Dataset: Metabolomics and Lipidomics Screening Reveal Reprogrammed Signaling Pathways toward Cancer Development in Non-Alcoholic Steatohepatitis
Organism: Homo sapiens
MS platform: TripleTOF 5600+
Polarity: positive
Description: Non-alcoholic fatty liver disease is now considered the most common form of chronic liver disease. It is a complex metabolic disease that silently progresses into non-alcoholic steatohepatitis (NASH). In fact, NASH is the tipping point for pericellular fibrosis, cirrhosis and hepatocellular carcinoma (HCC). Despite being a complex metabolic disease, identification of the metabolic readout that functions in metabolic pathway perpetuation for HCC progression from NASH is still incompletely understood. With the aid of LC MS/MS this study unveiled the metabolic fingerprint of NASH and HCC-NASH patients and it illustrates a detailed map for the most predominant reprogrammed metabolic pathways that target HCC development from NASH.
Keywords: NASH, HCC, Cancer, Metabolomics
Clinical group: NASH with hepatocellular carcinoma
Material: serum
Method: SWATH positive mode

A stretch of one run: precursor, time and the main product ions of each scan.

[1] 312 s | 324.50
111.117 646
112.896 473
149.027 694
197.926 999
199.169 609
229.040 462
281.047 583
301.146 553
311.288 416
321.902 598

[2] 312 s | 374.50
149.021 305
250.964 189
266.998 802
267.999 227
281.055 162
355.068 999
356.071 444
357.065 302
371.101 400
372.102 204

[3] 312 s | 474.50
147.066 370
207.033 326
221.086 322
281.053 302
341.018 932
369.124 351
429.091 575
430.090 243
445.125 999
446.122 554

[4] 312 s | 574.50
112.896 999
214.840 448
219.029 453
221.083 486
222.079 638
223.080 579
295.102 454
338.806 676
355.082 457
563.622 768

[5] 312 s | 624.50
221.082 132
266.992 96
355.068 655
356.073 249
357.066 193
610.180 999
611.182 830
612.176 759
613.184 332
614.178 180

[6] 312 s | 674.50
112.896 684
114.894 330
281.053 403
341.015 591
343.017 372
355.072 755
429.094 999
430.092 582
468.353 345
663.460 273

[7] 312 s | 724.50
112.896 999
114.895 474
116.891 215
257.990 211
467.385 358
474.673 191
494.600 195
644.436 222
708.362 291
719.509 411

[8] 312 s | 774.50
112.896 340
281.053 197
283.050 241
415.048 206
467.397 217
751.390 277
758.223 718
759.224 999
760.223 602
762.217 323

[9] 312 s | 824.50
112.895 444
114.896 365
536.564 351
608.478 432
724.449 270
751.433 618
766.552 347
785.715 421
792.382 318
811.572 999

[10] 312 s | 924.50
112.895 999
114.891 290
355.077 270
576.499 344
607.566 176
608.576 176
622.573 268
913.396 216
922.029 217
922.102 326

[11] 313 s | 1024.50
112.893 860
830.363 503
927.432 425
977.346 437
977.497 764
1006.371 554
1010.182 999
1011.296 778
1013.812 445
1015.828 445

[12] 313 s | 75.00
53.000 204
55.053 69
56.050 40
59.048 999
60.043 399
61.033 346
65.039 89
69.044 234
70.060 50
73.065 46

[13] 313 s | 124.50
58.065 499
59.048 290
59.071 161
65.038 157
70.064 154
73.065 163
86.094 175
91.052 203
118.085 999
121.025 156

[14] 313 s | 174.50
84.080 498
91.053 654
135.044 524
136.074 999
149.023 830
157.099 855
162.111 682
165.054 471
169.034 483
171.114 951

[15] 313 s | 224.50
70.065 605
77.039 385
91.055 488
93.070 426
142.085 870
145.103 431
149.025 812
165.057 522
205.158 999
219.175 389

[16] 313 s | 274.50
121.030 58
149.024 999
150.028 96
150.101 47
168.114 217
175.117 35
205.088 68
221.119 45
229.218 34
271.190 36

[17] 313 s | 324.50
95.060 485
168.111 999
171.118 294
197.927 436
199.166 223
207.033 330
300.151 452
301.145 516
306.149 252
316.131 280

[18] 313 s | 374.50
73.045 165
149.021 283
266.997 712
267.998 161
281.050 192
355.068 999
356.071 380
357.068 195
371.101 516
372.098 259

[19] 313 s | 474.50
221.084 399
281.052 310
341.017 999
343.016 294
369.118 368
429.086 662
430.089 311
445.118 888
446.113 488
447.117 407

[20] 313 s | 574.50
112.895 640
196.868 345
221.085 504
222.088 412
270.792 352
355.073 462
551.511 936
556.268 648
557.431 327
572.464 999

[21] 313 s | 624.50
221.085 166
281.050 118
355.066 543
356.072 154
357.068 147
400.985 115
610.181 999
611.182 539
612.180 483
613.181 173

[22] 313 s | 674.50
112.894 522
221.085 344
281.052 345
341.020 367
429.087 999
430.081 625
657.232 528
660.260 352
665.819 353
666.067 397

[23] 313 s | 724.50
114.895 999
701.210 845
708.182 679
708.971 850
711.337 681
711.975 681
712.669 682
712.767 682
719.308 944
721.980 778

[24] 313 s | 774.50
750.693 661
751.028 685
758.215 939
759.224 968
760.218 999
765.674 722
766.006 695
766.332 722
771.380 664
772.281 781

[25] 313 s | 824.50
112.896 711
772.656 526
801.593 460
803.302 464
804.270 999
805.797 538
813.331 463
816.407 386
818.295 898
820.512 542

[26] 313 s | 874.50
112.892 788
114.891 999
204.082 468
577.530 411
607.542 808
852.780 755
854.040 553
854.369 599
861.703 501
867.741 403

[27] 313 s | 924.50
900.755 353
901.106 999
901.767 820
907.284 355
908.256 444
908.758 412
909.061 470
910.411 411
916.424 356
921.759 386

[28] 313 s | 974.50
112.896 346
950.779 427
952.744 854
954.456 358
954.798 356
955.485 323
957.231 999
963.357 358
964.787 358
968.743 574

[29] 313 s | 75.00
51.023 43
53.000 128
53.039 43
55.052 101
57.053 41
59.048 999
60.043 281
61.031 164
65.036 70
69.044 79

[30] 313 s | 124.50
55.053 175
58.064 554
59.048 496
70.064 180
73.064 225
84.042 177
86.094 176
91.053 223
118.086 999
121.028 229

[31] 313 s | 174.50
72.080 665
91.052 547
123.044 389
136.074 879
157.096 460
159.112 999
162.111 436
165.053 426
169.036 579
171.113 636

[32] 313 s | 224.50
70.066 381
93.070 293
121.065 219
142.087 655
149.025 538
165.056 403
204.136 368
205.160 999
219.176 434
220.184 368

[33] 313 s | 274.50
137.046 86
149.024 999
150.026 114
150.102 74
168.114 510
169.063 49
175.116 61
205.087 53
230.142 90
258.132 71

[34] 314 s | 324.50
95.059 219
150.053 120
168.112 999
169.113 211
197.926 133
300.155 424
301.154 221
307.045 137
316.137 139
317.138 98

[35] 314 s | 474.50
221.084 302
341.019 789
342.018 400
369.122 315
429.089 609
445.119 999
446.117 477
447.117 271
459.171 270
462.141 296

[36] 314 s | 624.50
221.085 155
355.067 603
356.068 125
357.063 149
610.185 999
611.177 595
612.180 389
612.263 174
613.180 207
614.182 196

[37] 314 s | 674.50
355.069 387
429.091 999
430.083 293
432.091 361
654.261 294
657.222 330
659.314 295
667.321 299
668.298 464
672.347 298

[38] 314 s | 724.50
112.897 283
701.650 374
708.327 259
711.999 235
715.276 237
716.346 666
716.597 999
719.283 237
721.599 286
722.088 427

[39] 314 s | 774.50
750.701 255
751.037 266
758.226 422
759.234 292
760.213 474
765.332 999
765.665 719
766.003 624
766.352 250
772.662 417

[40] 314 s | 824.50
112.896 812
325.119 739
366.140 446
728.943 944
812.861 837
814.353 500
815.287 555
816.747 999
819.284 445
822.358 558

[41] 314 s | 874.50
657.233 799
852.293 871
855.704 748
859.359 826
861.392 787
862.861 662
867.225 664
870.469 665
871.314 749
872.359 999

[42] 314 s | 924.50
204.084 561
900.775 999
901.104 822
901.444 821
902.088 562
908.442 690
908.774 719
915.088 646
921.761 569
921.932 514

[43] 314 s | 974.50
954.452 603
954.789 999
955.124 962
955.463 269
955.803 358
962.120 512
962.454 487
962.784 270
967.451 219
968.109 283

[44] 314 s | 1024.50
1004.053 624
1007.055 999
1009.134 945
1015.028 948
1015.703 948
1016.338 753
1017.058 753
1021.391 761
1022.395 761
1022.971 951

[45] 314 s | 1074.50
366.139 443
1016.933 492
1054.242 414
1054.632 414
1057.927 415
1058.318 664
1065.492 999
1068.449 417
1069.368 417
1069.412 584

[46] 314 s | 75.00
51.024 51
53.001 133
55.053 70
59.050 999
60.045 381
61.035 218
65.037 48
67.055 53
69.044 71
70.067 42

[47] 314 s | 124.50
58.066 641
59.050 399
70.066 315
73.066 195
84.045 299
86.097 367
91.054 195
118.087 999
119.038 246
121.033 226

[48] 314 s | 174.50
55.055 269
72.081 619
91.055 189
113.107 368
135.045 219
136.077 327
159.114 999
165.056 194
169.036 201
171.115 287

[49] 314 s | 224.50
70.066 610
93.069 314
130.067 266
142.086 999
149.023 316
159.066 236
165.055 386
204.135 458
205.159 492
218.143 248

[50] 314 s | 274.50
95.060 94
137.045 741
138.048 97
149.023 999
150.026 137
150.101 109
159.027 126
168.113 703
230.136 131
258.130 119

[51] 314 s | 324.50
95.060 229
150.053 177
159.110 209
168.112 999
169.115 225
300.153 545
301.157 259
307.041 810
308.051 174
316.136 193

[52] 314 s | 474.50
147.067 278
221.087 472
341.019 999
342.019 344
343.017 265
369.123 357
429.092 447
430.093 339
445.122 804
446.123 397

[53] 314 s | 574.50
159.030 173
291.073 571
296.067 112
307.044 999
308.046 162
371.137 112
556.254 153
559.166 123
561.094 214
574.494 134

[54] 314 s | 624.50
221.085 130
355.065 627
356.069 308
357.072 124
610.184 999
611.187 566
612.186 464
612.316 166
618.263 143
621.787 180

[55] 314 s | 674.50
221.085 371
341.021 539
355.073 584
429.088 999
430.084 464
657.262 525
665.578 356
665.836 377
667.326 687
668.295 509

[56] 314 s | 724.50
706.303 177
707.997 179
711.989 188
715.265 398
716.095 429
716.342 999
716.591 529
716.842 199
717.336 270
721.958 180

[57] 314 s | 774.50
751.714 284
756.630 298
758.223 286
759.231 311
760.217 286
765.335 925
765.668 999
765.987 373
767.656 300
772.982 311

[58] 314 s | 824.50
112.895 161
204.087 245
307.045 277
355.070 223
640.245 200
803.053 205
807.368 242
814.316 226
818.341 999
821.622 150

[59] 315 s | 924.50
900.755 468
901.119 999
901.771 610
908.274 365
908.797 491
914.458 573
921.781 451
922.092 409
922.398 678
922.786 514

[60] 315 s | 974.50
954.446 696
954.785 999
955.115 885
955.457 594
955.777 231
961.772 264
968.127 338
968.446 491
968.800 531
969.119 305

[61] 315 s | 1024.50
307.044 634
991.625 521
1001.426 704
1006.437 734
1007.379 525
1007.735 525
1009.728 999
1012.493 969
1013.692 468
1017.443 532

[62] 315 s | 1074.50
307.046 999
967.756 338
1022.014 278
1030.695 317
1049.044 282
1052.908 635
1058.473 283
1069.045 284
1069.476 284
1071.327 640

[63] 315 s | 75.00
51.024 41
53.003 167
53.039 48
55.054 74
58.067 49
59.050 999
60.046 284
61.031 288
65.037 44
69.043 112

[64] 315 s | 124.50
58.065 987
59.049 723
65.039 415
70.066 380
73.064 454
77.039 379
86.096 552
91.055 500
118.088 999
119.036 505

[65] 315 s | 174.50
55.054 357
72.081 813
91.054 171
113.108 348
135.045 280
136.076 290
159.113 999
165.058 168
169.037 172
171.113 232

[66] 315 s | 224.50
70.065 584
85.029 514
130.064 323
142.086 999
149.022 300
159.065 342
165.055 402
204.133 333
205.159 679
218.138 799

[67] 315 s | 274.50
137.044 999
138.047 106
149.022 591
150.026 55
150.097 56
152.055 56
159.026 119
168.111 370
230.136 57
258.127 58

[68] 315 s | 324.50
95.061 165
159.113 324
168.112 532
169.115 227
291.068 178
300.154 356
301.159 165
307.045 999
308.047 167
316.140 152

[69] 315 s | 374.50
73.047 235
149.024 396
267.001 734
268.000 236
355.071 999
356.076 369
357.069 285
365.175 257
371.101 608
372.103 252

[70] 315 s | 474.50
221.085 375
341.017 887
342.019 487
369.119 365
429.085 817
430.092 408
431.083 439
445.119 999
446.124 431
447.114 475

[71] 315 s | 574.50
159.028 88
221.085 72
291.068 463
292.070 70
307.044 999
308.046 137
309.039 73
553.278 77
559.155 173
560.145 87

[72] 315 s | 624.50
221.085 133
355.070 786
356.078 184
357.070 138
609.215 129
610.185 999
611.188 560
612.183 491
613.190 181
622.306 110

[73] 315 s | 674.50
307.043 260
341.020 345
355.072 290
429.087 999
430.089 464
431.088 376
656.291 515
660.289 271
665.267 301
667.318 343

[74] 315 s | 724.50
705.293 189
712.601 294
713.302 307
715.283 440
716.088 250
716.342 719
716.596 999
717.107 263
720.324 263
722.334 472

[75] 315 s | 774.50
750.690 673
751.018 538
758.227 511
758.371 654
759.164 507
764.664 509
765.346 999
765.677 916
766.338 571
771.794 625

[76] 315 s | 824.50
307.044 999
579.529 383
803.910 361
807.351 364
810.265 362
811.279 548
812.328 544
815.390 409
818.321 823
819.354 800

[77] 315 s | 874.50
307.045 594
850.774 577
853.818 440
854.411 687
854.759 413
862.261 690
867.775 417
870.385 497
870.735 335
870.886 999

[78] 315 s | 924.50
307.049 546
900.764 820
901.111 999
901.775 568
906.980 772
907.278 590
908.436 639
909.412 591
921.415 619
922.029 505

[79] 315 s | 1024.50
307.044 999
657.227 590
1005.802 349
1010.387 469
1012.804 759
1015.738 442
1016.305 292
1016.467 292
1019.666 531
1020.803 293

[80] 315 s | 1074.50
307.046 999
308.043 383
1036.629 350
1055.272 423
1056.411 282
1061.450 566
1064.845 284
1065.979 574
1069.431 355
1072.537 285

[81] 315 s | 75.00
53.003 181
53.038 39
55.055 67
58.869 146
59.050 999
60.045 329
61.035 146
65.038 73
69.043 112
72.045 40

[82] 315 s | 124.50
55.019 235
58.066 694
59.050 410
65.039 220
70.065 252
86.060 314
86.097 363
110.036 253
118.085 999
119.036 455

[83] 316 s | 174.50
55.053 326
72.080 587
113.105 391
135.042 423
136.039 368
136.074 211
149.022 170
153.064 239
159.111 999
171.112 218

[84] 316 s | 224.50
70.064 543
85.027 772
142.084 992
149.021 454
159.065 336
165.054 350
204.132 340
205.157 949
218.137 999
219.160 503

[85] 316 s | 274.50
137.045 999
138.048 76
149.023 499
150.027 64
150.101 60
152.057 55
159.027 114
168.114 269
230.141 47
258.133 64

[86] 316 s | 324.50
95.062 113
150.057 99
159.115 247
168.114 608
169.116 133
175.002 166
300.158 306
301.153 203
307.048 999
308.050 127

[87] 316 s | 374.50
149.023 432
266.997 727
338.090 171
355.070 999
356.073 328
357.068 278
365.173 190
371.101 501
371.241 200
372.102 188

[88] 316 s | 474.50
147.065 392
207.032 298
221.082 534
281.052 305
341.016 999
369.117 325
429.081 615
445.116 971
446.118 447
447.121 289

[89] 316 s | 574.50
159.029 155
291.071 555
292.074 122
307.046 999
308.046 110
551.497 58
556.249 81
559.150 107
562.223 61
569.225 84

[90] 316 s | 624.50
221.084 195
281.050 155
355.068 534
356.073 203
357.065 139
610.184 999
611.183 752
612.177 380
613.187 208
618.260 112

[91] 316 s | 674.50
341.024 490
429.080 999
653.351 516
654.203 579
656.194 451
656.519 585
656.654 580
657.401 516
658.262 486
660.510 582

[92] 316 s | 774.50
751.014 461
752.587 825
758.216 999
759.233 668
760.220 585
765.340 553
765.681 636
766.007 502
766.343 351
770.374 303

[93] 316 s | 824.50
307.049 999
551.497 574
552.503 543
715.289 490
801.339 605
806.326 867
808.052 656
810.354 526
818.365 524
819.878 524

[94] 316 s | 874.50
307.040 999
577.505 495
579.530 473
605.557 454
851.807 539
853.787 482
856.370 420
857.042 480
864.795 909
869.564 544

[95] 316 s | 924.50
307.039 999
900.751 453
901.102 677
901.434 577
904.659 350
907.295 350
912.354 278
922.434 303
922.681 252
922.806 404

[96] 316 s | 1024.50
307.044 999
1001.130 416
1002.695 457
1004.844 492
1005.494 323
1006.496 568
1009.097 379
1018.404 343
1021.758 404
1022.704 496

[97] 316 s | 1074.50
307.043 999
1024.814 282
1051.459 228
1053.301 229
1054.667 400
1059.488 229
1064.486 230
1068.397 288
1070.604 230
1070.697 230

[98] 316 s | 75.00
51.025 42
53.002 184
55.053 39
59.050 999
60.045 251
61.030 124
61.041 93
65.038 54
69.046 101
70.064 44

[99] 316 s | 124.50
55.021 348
58.066 759
59.050 654
65.039 354
73.066 276
86.061 289
86.097 657
118.086 999
119.034 397
121.027 300

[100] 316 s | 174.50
55.054 314
72.080 729
113.106 315
135.042 464
136.039 516
136.074 203
153.065 687
159.112 999
160.112 217
171.107 182

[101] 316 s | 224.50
70.064 610
85.027 911
130.066 266
142.085 919
149.022 408
159.064 378
165.054 377
204.135 273
205.159 578
218.139 999

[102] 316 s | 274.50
126.012 53
137.046 999
138.048 114
149.024 680
150.026 81
152.058 56
159.028 120
168.114 287
243.058 61
258.133 69

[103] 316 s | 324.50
95.060 153
159.112 323
168.113 518
169.116 170
175.000 134
291.071 146
300.154 370
301.158 155
307.044 999
316.138 168

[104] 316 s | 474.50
221.084 363
281.050 310
295.103 375
341.015 840
342.019 297
369.126 373
429.086 635
445.120 999
446.125 441
462.148 253

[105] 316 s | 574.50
159.030 131
291.073 624
292.076 85
307.044 999
308.049 196
309.047 157
518.187 98
556.270 101
567.333 68
570.182 68

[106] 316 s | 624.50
221.084 192
281.052 238
355.070 834
356.073 158
609.257 112
610.184 999
611.192 658
612.187 465
613.182 240
615.220 279

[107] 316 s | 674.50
221.083 289
341.013 644
355.068 353
429.082 999
430.081 403
431.092 404
634.197 301
654.313 510
656.226 374
672.624 310

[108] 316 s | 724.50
560.096 469
701.360 758
707.996 461
712.309 595
716.351 999
716.606 503
716.856 569
717.123 532
721.844 636
722.089 503

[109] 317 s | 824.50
307.050 999
325.133 622
357.070 415
551.511 593
803.868 622
805.344 624
808.359 446
813.350 537
817.886 494
819.342 679

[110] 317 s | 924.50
307.046 826
900.772 541
901.424 517
901.770 469
902.129 518
908.263 403
910.252 520
913.365 566
914.397 999
921.427 572

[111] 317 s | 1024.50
293.963 507
307.040 999
997.844 519
1001.468 832
1002.381 774
1007.450 939
1014.320 733
1014.746 623
1014.940 523
1021.393 420

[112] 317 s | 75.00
51.024 29
53.003 196
53.041 40
55.054 39
59.050 999
60.044 280
61.031 265
65.038 54
69.044 150
70.065 46

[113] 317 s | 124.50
55.021 376
58.064 965
59.048 879
65.038 460
86.095 641
91.053 398
110.034 465
118.085 999
119.034 519
121.030 395

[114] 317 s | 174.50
55.054 279
72.080 609
107.047 179
108.044 184
113.106 261
135.043 499
136.039 452
153.065 999
159.112 788
171.112 179

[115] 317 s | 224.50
70.065 458
85.029 646
136.076 384
142.087 985
149.023 384
159.067 344
165.056 449
204.137 273
205.160 689
218.140 999

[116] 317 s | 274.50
126.011 70
137.047 999
138.049 116
149.024 662
150.027 73
152.058 59
159.029 135
168.115 260
257.115 63
258.136 59

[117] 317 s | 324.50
95.059 146
136.072 105
159.111 364
168.112 684
169.114 161
175.000 104
291.070 149
300.155 257
301.157 188
307.042 999

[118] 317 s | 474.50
147.066 395
221.086 511
295.106 360
341.022 999
369.125 538
429.089 915
430.090 332
445.127 830
446.126 477
458.274 386
